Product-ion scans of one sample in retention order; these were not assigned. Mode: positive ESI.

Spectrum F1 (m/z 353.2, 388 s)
344.0 295
335.0 278
334.1 205
323.0 190
316.0 128
306.2 125
292.9 89
272.6 99
272.0 999
263.0 377

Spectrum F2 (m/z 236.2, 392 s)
219.9 72
218.9 317
217.9 120
216.9 99
192.9 162
191.9 550
176.8 185
149.9 66
148.8 999
132.8 357

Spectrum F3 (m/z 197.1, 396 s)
180.9 999
179.9 209
178.9 344
168.9 129
154.9 286
154.0 774
152.9 127
151.8 104
137.9 465
136.8 145

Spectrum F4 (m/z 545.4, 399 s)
528.1 628
527.1 999
526.0 765
514.0 533
485.0 892
484.0 799
463.2 703
383.0 562
382.0 482
365.0 440

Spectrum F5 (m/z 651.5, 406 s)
634.2 407
633.2 999
631.8 174
591.9 144
590.9 226
560.9 146
395.3 192
377.2 418
369.2 157
351.3 343

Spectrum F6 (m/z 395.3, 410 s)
378.2 117
377.2 999
376.1 160
365.2 70
364.0 73
334.9 153
334.0 59
332.3 74
303.0 75
214.8 80

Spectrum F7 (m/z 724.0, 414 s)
706.1 151
705.2 100
704.6 126
692.9 105
662.9 116
641.8 77
632.8 98
561.0 122
440.9 158
381.0 999

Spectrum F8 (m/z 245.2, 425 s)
228.0 101
226.9 999
226.0 107
216.9 53
214.9 73
184.8 303
183.9 53
167.0 62
154.9 104
142.9 113

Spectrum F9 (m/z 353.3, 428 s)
344.0 257
336.1 125
335.0 272
334.1 222
322.9 159
309.0 93
306.3 91
272.6 104
272.0 999
263.0 399

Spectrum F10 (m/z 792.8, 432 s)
775.1 728
774.3 999
773.5 722
762.8 250
756.0 396
747.8 331
733.0 417
732.1 353
731.2 400
695.0 242

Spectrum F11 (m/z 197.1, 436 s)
180.9 999
179.9 190
178.9 350
168.9 110
154.9 278
154.0 757
152.9 138
152.0 96
137.9 478
136.9 126

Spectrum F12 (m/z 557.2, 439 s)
540.0 399
539.0 999
538.0 156
527.1 123
520.9 161
498.1 287
497.0 348
496.0 113
437.0 193
395.0 180

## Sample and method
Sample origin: Amycolatopsis
MS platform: LTQ FT
Method: flow-probe liquid microjunction sampling, LTQ FT, MS1
Material: microbial culture
Study: 40 Microbial Strains Worldwide Real-Time Metabolomics Using Flow-Probe Raw Thermo Files
Accession: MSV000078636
